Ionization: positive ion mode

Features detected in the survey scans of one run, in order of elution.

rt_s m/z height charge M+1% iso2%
26 139.532 3.5e3 - - -
27 169.038 5.0e3 - - -
28 112.979 2.9e3 - - -
28 266.892 2.4e3 - - -
28 236.995 3.3e3 - - -
29 232.016 5.3e3 - - -
29 123.040 5.7e3 - - -
29 307.915 2.3e3 - - -
30 263.928 2.6e3 - - -
30 325.925 2.6e3 - - -
30 118.123 4.9e3 - - -
30 159.028 4.5e3 - - -
30 257.979 3.9e3 - - -
30 145.002 2.9e3 - - -
31 160.133 5.0e3 - - -
31 220.026 4.2e3 - - -
31 146.029 3.4e3 - - -
31 88.024 2.7e3 - - -
31 357.079 2.2e3 - - -
31 194.155 1.1e4 - - -
31 77.039 1.1e4 - - -
31 151.036 6.3e3 - - -
31 297.923 6.1e3 - - -
32 202.039 8.6e3 - - -
32 108.536 2.9e3 - - -
32 182.985 2.7e3 - - -
32 136.061 2.5e3 - - -
32 327.067 1.1e4 - - -
32 184.073 5.8e3 - - -
32 196.984 5.3e3 - - -
32 189.124 3.9e3 - - -
32 358.700 3.4e3 - - -
32 186.111 2.9e3 - - -
32 515.144 2.8e3 2 44 -
32 484.115 2.7e3 - - -
32 380.017 2.7e3 - - -
32 596.174 2.6e3 2 52 -
32 216.085 2.4e3 - - -
33 236.070 1.3e4 - - -
33 113.034 1.2e4 - - -
33 324.059 9.7e3 - - -
33 130.087 4.4e3 - - -
33 421.044 3.4e3 1 21 -
33 226.961 9.5e3 - - -
33 192.159 9.3e3 - - -
33 124.040 8.2e3 - - -
33 346.041 6.8e3 - - -
33 140.998 5.4e3 - - -
33 229.049 3.8e3 - - -
33 231.085 3.5e3 - - -
33 368.988 3.0e3 - - -
33 248.939 2.5e3 - - -
33 316.989 2.5e3 - - -
33 414.984 2.4e3 - - -
33 294.017 2.3e3 - - -
33 403.034 2.2e3 - - -
33 244.971 2.2e3 - - -
33 152.003 1.4e4 1 7 -
33 297.014 1.3e4 - - -
33 247.057 1.2e4 1 29 -
33 241.000 1.1e4 - - -
33 234.028 9.7e3 - - -
33 278.054 9.4e3 - - -
33 110.975 8.7e3 - - -
33 154.990 8.3e3 - - -
33 136.024 6.8e3 - - -
33 206.033 6.6e3 - - -
33 362.009 6.3e3 - - -
33 309.046 5.9e3 - - -
33 315.023 4.9e3 - - -
33 365.007 4.0e3 - - -
33 459.010 3.9e3 - - -
33 343.019 3.8e3 - - -
33 353.013 3.0e3 - - -
33 312.026 3.0e3 - - -
33 260.043 2.8e3 - - -
33 249.046 2.7e3 - - -
33 387.045 2.5e3 - - -
33 183.005 2.4e3 - - -
33 197.502 2.4e3 - - -
33 432.939 2.3e3 - - -
33 408.975 2.3e3 - - -
33 482.918 2.2e3 - - -
33 443.002 2.1e3 - - -
34 252.988 1.2e4 - - -
34 201.007 8.3e3 - - -
34 424.991 6.6e3 - - -
34 167.509 6.4e3 - - -
34 393.003 6.0e3 - - -
34 145.049 4.8e3 - - -
34 154.033 4.4e3 - - -
34 318.997 3.9e3 - - -
34 377.025 3.7e3 - - -
34 356.052 3.4e3 - - -
34 172.044 3.1e3 - - -
34 270.996 3.0e3 - - -
34 173.009 2.8e3 - - -
34 502.990 2.7e3 - - -
34 380.965 2.3e3 - - -
34 432.933 2.2e3 - - -
34 354.938 2.1e3 - - -
34 267.983 2.1e3 - - -
34 302.968 1.1e4 1 9 -
34 158.504 6.5e3 - - -
34 320.979 3.6e3 - - -
34 267.507 3.1e3 - - -
34 191.982 2.8e3 - - -
34 520.984 2.4e3 - - -
34 174.000 2.2e3 - - -
34 134.117 1.0e4 - - -
34 96.044 2.7e3 - - -
35 265.023 1.2e4 - - -
35 135.026 2.5e3 - - -
35 324.045 7.8e3 - - -
35 317.981 3.6e3 - - -
35 276.957 2.6e3 - - -
35 302.001 2.1e3 - - -
35 193.003 1.4e4 - - -
35 295.067 9.4e3 - - -
35 408.999 4.0e3 - - -
35 311.032 3.9e3 - - -
35 394.980 2.9e3 - - -
36 205.021 1.1e4 - - -
36 295.063 9.2e3 - - -
36 272.967 9.1e3 - - -
36 357.036 7.1e3 1 18 -
36 374.028 6.5e3 - - -
36 117.518 6.3e3 - - -
36 239.009 5.2e3 - - -
36 120.020 2.7e3 - - -
36 350.958 3.4e3 - - -
36 126.524 3.1e3 - - -
38 229.155 6.2e3 - - -
38 218.980 3.3e3 - - -
39 255.945 5.3e3 - - -
39 290.019 4.6e3 - - -
40 405.207 8.0e3 - - -
40 258.133 2.3e3 - - -
40 278.020 3.1e3 - - -
40 428.287 2.5e3 1 27 -
40 158.154 6.2e3 - - -
40 255.003 5.4e3 - - -
41 348.069 1.0e4 1 14 -
41 136.014 1.0e4 - - -
41 250.025 4.5e3 - - -
41 296.031 4.1e3 - - -
41 320.944 3.7e3 - - -
41 125.516 2.5e3 - - -
41 320.035 2.2e3 - - -
41 286.089 2.1e3 - - -
41 273.041 8.9e3 - - -
41 232.013 5.8e3 - - -
41 227.035 5.6e3 - - -
41 316.101 3.6e3 - - -
41 167.996 2.9e3 - - -
41 390.074 2.4e3 - - -
41 334.113 3.7e3 1 18 -
41 156.042 3.3e3 - - -
41 84.045 2.4e3 - - -
42 241.156 3.4e3 - - -
42 216.089 2.6e3 - - -
44 195.963 7.0e3 - - -
44 112.978 3.6e3 - - -
44 182.985 2.7e3 - - -
45 298.043 5.0e3 - - -
45 271.913 2.2e3 - - -
45 308.959 2.1e3 - - -
45 255.942 7.8e3 - - -
45 272.933 2.8e3 - - -
46 257.975 8.9e3 - - -
46 263.928 2.3e3 - - -
46 236.070 1.4e4 - - -
46 325.920 2.7e3 - - -
47 147.989 2.6e3 - - -
47 316.053 3.7e3 - - -
47 239.966 2.9e3 - - -
47 206.048 1.3e4 - - -
47 257.979 8.8e3 - - -
47 130.015 3.3e3 - - -
47 239.969 3.0e3 - - -
47 171.992 2.9e3 - - -
47 216.089 2.5e3 - - -
48 172.999 4.3e3 - - -
48 364.066 3.0e3 - - -
48 271.920 2.3e3 - - -
48 258.133 3.9e3 - - -
48 204.046 3.1e3 - - -
48 112.006 2.6e3 - - -
48 272.933 2.5e3 - - -
48 213.511 2.4e3 - - -
48 159.968 1.4e4 - - -
48 412.980 4.4e3 1 20 -
49 346.019 4.9e3 - - -
49 162.529 4.6e3 - - -
49 347.037 4.6e3 - - -
49 210.020 3.0e3 - - -
49 397.004 2.5e3 1 29 -
49 171.534 9.3e3 - - -
49 181.025 7.7e3 - - -
49 313.051 7.3e3 1 25 20
